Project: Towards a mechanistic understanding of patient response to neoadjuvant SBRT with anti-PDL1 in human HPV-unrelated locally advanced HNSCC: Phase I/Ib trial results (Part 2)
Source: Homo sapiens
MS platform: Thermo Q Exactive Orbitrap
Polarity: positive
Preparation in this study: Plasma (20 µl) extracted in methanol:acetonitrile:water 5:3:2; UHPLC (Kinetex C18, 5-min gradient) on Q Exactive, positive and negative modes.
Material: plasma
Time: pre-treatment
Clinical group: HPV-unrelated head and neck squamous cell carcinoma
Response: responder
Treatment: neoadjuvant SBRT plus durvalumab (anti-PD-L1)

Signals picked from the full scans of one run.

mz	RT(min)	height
303.920	1.15	3.7e4
198.017	1.15	3.6e4
232.980	1.15	3.6e4
126.091	1.15	3.3e4
645.818	1.15	2.9e4
305.018	1.15	2.9e4
123.040	1.15	8.6e4
250.075	1.15	4.2e4
254.067	1.15	4.1e4
172.018	1.15	3.8e4
222.080	1.16	5.2e4
251.074	1.16	3.8e4
176.128	1.16	3.1e4
227.200	1.16	3.1e4
223.096	1.16	2.7e4
129.055	1.16	2.6e4
179.093	1.16	3.7e4
178.949	1.17	1.1e5
88.503	1.17	8.1e4
165.983	1.17	7.3e4
229.011	1.17	3.5e4
201.008	1.18	1.9e5
229.055	1.18	6.9e4
266.086	1.18	4.9e4
130.123	1.18	3.1e4
219.019	1.18	2.8e4
158.003	1.18	5.0e5
200.972	1.18	4.7e5
224.076	1.18	4.7e5
252.071	1.18	4.1e5
117.959	1.18	3.3e5
215.983	1.18	2.4e5
217.979	1.18	1.6e5
148.018	1.18	1.5e5
154.967	1.18	1.5e5
266.123	1.18	1.2e5
199.029	1.18	1.1e5
213.983	1.18	9.5e4
199.001	1.18	8.1e4
657.819	1.18	6.4e4
347.012	1.18	6.1e4
127.967	1.18	5.5e4
149.988	1.18	4.5e4
214.988	1.18	4.2e4
166.991	1.18	4.0e4
193.999	1.18	3.5e4
145.960	1.18	3.5e4
235.169	1.18	3.2e4
301.140	1.18	3.1e4
169.997	1.18	2.8e4
167.047	1.19	3.0e4
213.941	1.19	2.9e4
305.919	1.19	2.8e4
134.928	1.20	1.1e5
334.911	1.21	1.0e5
242.034	1.21	8.6e4
223.080	1.21	4.4e4
159.113	1.21	4.3e4
132.065	1.21	3.5e4
101.096	1.21	2.8e4
141.959	1.22	5.0e5
113.071	1.22	1.3e5
124.956	1.22	6.0e4
139.018	1.22	4.5e4
250.941	1.22	3.6e4
172.152	1.22	3.3e4
214.939	1.22	2.9e4
297.897	1.22	2.8e4
160.097	1.22	2.9e4
69.994	1.22	2.6e4
143.959	1.23	2.4e5
381.985	1.23	7.1e4
194.096	1.23	4.4e4
138.480	1.23	4.1e4
124.977	1.23	3.5e4
151.035	1.23	1.5e5
99.014	1.23	5.9e4
294.101	1.23	3.0e4
167.013	1.24	2.7e5
117.970	1.24	2.5e5
120.024	1.24	2.5e5
94.045	1.24	1.9e5
210.024	1.24	1.4e5
151.941	1.24	1.1e5
171.034	1.24	1.0e5
324.216	1.24	9.0e4
143.997	1.24	8.1e4
189.959	1.24	7.0e4
174.953	1.24	6.9e4
149.940	1.24	6.0e4
333.913	1.24	5.7e4
324.883	1.24	4.8e4
193.989	1.24	3.8e4
337.014	1.24	3.6e4
323.885	1.24	3.6e4
135.926	1.24	3.4e4
707.670	1.24	3.2e4
215.127	1.24	3.1e4
86.084	1.24	3.0e4
223.096	1.24	2.7e4
325.881	1.24	2.5e4
200.996	1.25	4.3e4
101.011	1.25	4.2e4
153.936	1.25	3.8e4
173.983	1.25	2.6e4
201.976	1.25	4.0e4
181.033	1.25	3.5e4
124.039	1.25	2.1e4
134.972	1.26	4.6e5
116.972	1.26	2.9e5
118.967	1.26	1.5e5
128.118	1.26	5.4e4
119.957	1.26	5.1e4
204.989	1.26	3.8e4
292.887	1.26	3.6e4
290.886	1.26	3.3e4
184.026	1.26	2.9e4
136.062	1.26	2.8e4
75.055	1.26	2.4e5
100.039	1.26	6.5e4
111.092	1.26	5.4e4
195.138	1.26	2.7e4
99.014	1.27	6.0e4
205.045	1.27	3.9e4
179.093	1.27	3.7e4
171.138	1.27	2.8e4
137.964	1.28	3.0e4
195.962	1.28	2.5e4
102.508	1.28	3.6e4
675.830	1.28	3.2e4
828.784	1.28	3.0e4
115.954	1.29	5.1e4
147.076	1.29	3.1e4
187.008	1.29	2.5e4
117.066	1.29	5.0e4
114.964	1.29	2.2e4
70.029	1.30	5.3e4
101.011	1.31	5.6e4
138.480	1.31	4.1e4
152.071	1.32	1.3e5
156.981	1.32	4.8e4
328.102	1.32	4.4e4
132.035	1.32	4.1e4
114.965	1.32	2.6e4
151.075	1.32	2.5e4
345.129	1.32	1.2e5
140.982	1.32	8.9e4
99.014	1.32	5.3e4
154.936	1.32	5.1e4
311.895	1.32	3.1e4
137.964	1.32	3.0e4
157.974	1.32	3.0e4
91.050	1.32	2.5e4
125.529	1.33	5.7e4
298.895	1.33	4.5e4
114.971	1.33	3.8e4
131.082	1.33	1.5e5
126.103	1.33	1.1e5
88.039	1.33	9.6e4
98.071	1.33	8.5e4
103.087	1.33	6.7e4
100.087	1.33	6.4e4
197.992	1.33	3.8e4
124.097	1.33	2.9e4
116.082	1.33	2.3e4
533.937	1.34	2.0e5
125.972	1.34	1.1e5
180.990	1.34	7.9e4
124.087	1.34	7.1e4
99.055	1.34	6.9e4
119.081	1.34	6.2e4
250.038	1.34	3.0e4
177.956	1.34	2.5e4
346.009	1.35	4.5e5
171.993	1.35	3.5e5
130.966	1.35	1.6e5
138.986	1.35	1.5e5
141.979	1.35	9.8e4
111.968	1.35	5.6e4
142.987	1.35	5.1e4
162.002	1.35	3.9e4
201.972	1.35	3.7e4
307.889	1.35	3.6e4
297.897	1.35	3.5e4
168.123	1.35	3.1e4
209.012	1.35	2.9e4
223.096	1.35	2.9e4
672.830	1.35	2.7e4
162.998	1.35	3.1e5
161.969	1.35	2.4e5
190.993	1.35	2.3e5
133.975	1.35	1.5e5
362.983	1.35	1.4e5
176.972	1.35	1.4e5
148.977	1.35	1.3e5
237.087	1.35	7.4e4
167.963	1.35	6.6e4
116.966	1.35	6.5e4
171.959	1.35	4.5e4
101.011	1.35	4.3e4
220.051	1.35	3.8e4
384.965	1.35	3.7e4
161.003	1.35	3.7e4
153.127	1.35	3.3e4
117.965	1.35	3.2e4
86.084	1.35	3.0e4
164.995	1.35	2.6e4
380.010	1.36	3.1e5
159.969	1.36	2.3e5
131.974	1.36	2.1e5
167.977	1.36	1.4e5
168.999	1.36	6.2e4
180.950	1.36	5.2e4
182.947	1.36	4.6e4
128.019	1.36	4.4e4
73.065	1.36	4.1e4
577.927	1.36	3.7e4
157.013	1.36	3.6e4
189.980	1.36	3.2e4
828.784	1.36	3.0e4
169.997	1.36	3.0e4
175.999	1.36	2.8e4
75.935	1.36	2.8e4
169.960	1.36	3.5e4
176.013	1.37	1.1e5
208.045	1.37	4.8e4
205.016	1.37	3.4e4
706.671	1.37	3.1e4
101.011	1.38	4.2e4
270.899	1.38	3.9e4
131.049	1.38	2.4e4
118.065	1.39	4.0e4
234.133	1.39	3.5e4
658.739	1.39	2.7e4
247.128	1.39	2.5e4
371.019	1.39	2.4e4
163.965	1.40	9.6e4
125.060	1.40	3.1e4
138.055	1.40	2.9e4
149.953	1.40	1.7e5
103.050	1.40	1.4e5
99.044	1.40	1.1e5
194.975	1.40	9.7e4
118.978	1.40	5.9e4
102.066	1.40	4.9e4
173.117	1.40	3.6e4
124.039	1.40	3.1e4
584.817	1.40	2.7e4
85.028	1.40	2.4e4
117.980	1.41	3.4e4
108.517	1.42	3.1e5
109.515	1.42	1.5e5
221.060	1.42	3.2e4
151.075	1.42	2.5e4
153.948	1.42	6.3e4
305.967	1.42	2.8e4
192.976	1.43	1.6e5
151.950	1.43	8.8e4
97.514	1.43	7.0e4
118.050	1.43	3.7e4
204.967	1.43	3.2e4
112.520	1.43	1.2e5
138.980	1.43	4.1e4
190.979	1.44	2.9e5
236.039	1.44	7.1e4
507.911	1.44	4.3e4
773.715	1.44	3.2e4
136.062	1.44	3.2e4
196.045	1.44	3.1e4
77.999	1.44	3.1e4
153.127	1.45	3.0e4
704.673	1.45	4.7e4
180.034	1.45	4.1e4
101.011	1.45	3.9e4
863.720	1.45	3.1e4
124.097	1.45	2.8e4
183.029	1.45	2.3e4
195.087	1.46	2.7e4
160.133	1.46	5.9e4
148.097	1.46	5.2e4
159.113	1.46	4.3e4
249.040	1.46	3.7e4
151.075	1.46	3.6e4
748.698	1.47	1.2e5
110.522	1.47	8.8e4
155.070	1.47	3.7e4
169.086	1.47	3.2e4
707.669	1.47	7.1e4
145.134	1.47	6.9e4
181.033	1.47	3.3e4
714.701	1.48	1.7e5
669.701	1.48	4.4e4
139.087	1.48	3.1e4
723.703	1.48	3.1e4
101.096	1.48	3.0e4
78.999	1.48	5.2e4
266.086	1.48	3.6e4
160.097	1.48	3.4e4
112.520	1.49	1.0e5
101.011	1.49	3.9e4
719.700	1.49	3.5e4
123.080	1.49	3.4e4
130.123	1.49	3.2e4
283.263	1.50	6.4e4
674.756	1.50	6.0e4
179.092	1.50	3.1e4
99.014	1.50	6.9e4
229.055	1.50	6.2e4
127.039	1.50	4.1e4
139.112	1.50	3.0e4
174.112	1.50	2.3e4
758.727	1.51	1.1e5
293.910	1.51	9.7e4
487.870	1.51	6.8e4
209.092	1.51	6.3e4
132.035	1.51	4.8e4
155.070	1.51	4.3e4
376.962	1.51	2.9e4
183.138	1.51	2.5e4
716.701	1.51	3.7e5
104.107	1.51	2.4e5
539.868	1.51	1.5e5
236.074	1.51	1.1e5
537.897	1.51	6.8e4
698.730	1.51	6.5e4
85.065	1.51	6.5e4
162.149	1.51	6.5e4
585.817	1.51	5.6e4
554.799	1.51	4.8e4
140.982	1.51	4.6e4
116.107	1.51	4.4e4
222.081	1.51	4.2e4
176.128	1.51	3.8e4
131.049	1.51	3.6e4
187.984	1.51	3.1e4
226.073	1.51	2.9e4
159.101	1.51	2.5e4
780.857	1.52	1.2e5
712.722	1.52	5.1e4
541.863	1.52	4.9e4
142.123	1.52	4.7e4
103.054	1.52	4.7e4
507.911	1.52	4.5e4
121.023	1.52	4.3e4
342.957	1.52	4.1e4
959.777	1.52	3.9e4
572.809	1.52	3.3e4
195.138	1.52	3.0e4
381.013	1.52	2.9e4
181.122	1.52	2.5e4
215.128	1.53	4.5e4
638.761	1.53	4.1e4
733.726	1.53	3.5e4
252.071	1.54	2.7e5
361.869	1.54	4.7e4
118.065	1.54	4.3e4
702.749	1.54	3.9e4
444.851	1.54	5.9e4
544.800	1.54	3.2e4
234.170	1.54	2.7e4
125.107	1.55	1.5e5
158.118	1.55	4.9e4
81.520	1.55	4.3e4
127.123	1.55	4.2e4
124.039	1.55	3.0e4
643.734	1.55	4.7e4
92.071	1.55	4.2e4
251.074	1.55	3.5e4
519.885	1.55	3.2e4
140.082	1.55	3.2e4
126.091	1.55	2.7e4
192.053	1.56	1.8e5
234.059	1.56	1.3e5
313.426	1.56	1.0e5
223.080	1.56	4.9e4
128.071	1.56	3.5e4
155.993	1.56	3.4e4
401.994	1.56	2.5e4
377.377	1.56	3.6e5
235.071	1.56	2.0e5
365.869	1.56	6.3e4
122.547	1.56	5.9e4
189.066	1.56	4.7e4
241.216	1.56	4.5e4
317.948	1.56	3.9e4
153.127	1.56	3.6e4
213.185	1.56	3.6e4
227.200	1.56	3.5e4
160.097	1.56	3.2e4
126.055	1.56	3.1e4
773.748	1.56	2.9e4
365.370	1.56	2.4e4
224.076	1.57	3.2e5
376.878	1.57	2.5e5
292.912	1.57	2.3e5
731.704	1.57	1.4e5
120.025	1.57	1.1e5
375.878	1.57	1.1e5
643.237	1.57	6.5e4
367.892	1.57	6.5e4
